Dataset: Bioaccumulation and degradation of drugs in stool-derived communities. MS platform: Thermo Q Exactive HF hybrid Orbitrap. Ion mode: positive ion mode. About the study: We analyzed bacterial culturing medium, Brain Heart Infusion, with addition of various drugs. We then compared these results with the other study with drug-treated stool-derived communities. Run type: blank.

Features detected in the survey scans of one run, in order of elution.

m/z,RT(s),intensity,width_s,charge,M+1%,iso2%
136.1122,112,6.2e4,5,-,-,-
538.5386,112,6.2e4,4,-,-,-
77.0395,112,1.8e5,4,-,-,-
244.1905,112,6.1e4,3,-,-,-
96.9722,112,6.0e4,8,-,-,-
183.1016,112,6.0e4,6,-,-,-
209.1537,112,5.9e4,9,-,-,-
224.9885,112,5.6e4,3,-,-,-
60.0580,112,5.5e5,7,-,-,-
193.1085,112,3.1e5,9,-,-,-
91.0546,112,2.5e5,17,-,-,-
141.1023,112,9.9e4,5,-,-,-
138.1026,112,8.4e4,18,-,-,-
153.0910,112,7.2e4,3,-,-,-
171.9930,112,6.9e4,19,-,-,-
157.1338,112,6.4e4,4,-,-,-
432.2382,112,6.0e4,2,-,-,-
150.0267,112,5.7e4,7,-,-,-
302.3055,112,4.4e4,3,-,-,-
143.1067,112,4.2e4,5,-,-,-
332.8604,112,4.2e4,2,-,-,-
116.1072,113,3.1e5,19,-,-,-
214.0991,113,2.9e5,9,-,-,-
112.0760,113,6.6e4,10,-,-,-
136.0869,113,4.4e4,2,-,-,-
98.0967,113,2.4e5,12,-,-,-
125.0843,113,1.5e5,10,-,-,-
465.7913,113,7.5e4,12,-,-,-
235.1692,113,7.0e4,7,-,-,-
140.0707,113,6.3e4,6,-,-,-
61.0419,113,4.7e4,4,-,-,-
112.0953,113,4.6e4,4,-,-,-
71.0609,113,4.5e4,4,-,-,-
155.1179,114,4.4e4,4,-,-,-
97.0764,114,2.9e5,18,-,-,-
214.1491,114,1.3e5,9,-,-,-
210.1701,114,5.4e4,5,-,-,-
177.1486,114,5.3e4,3,-,-,-
255.2260,114,5.2e4,6,-,-,-
151.1117,114,5.1e4,5,-,-,-
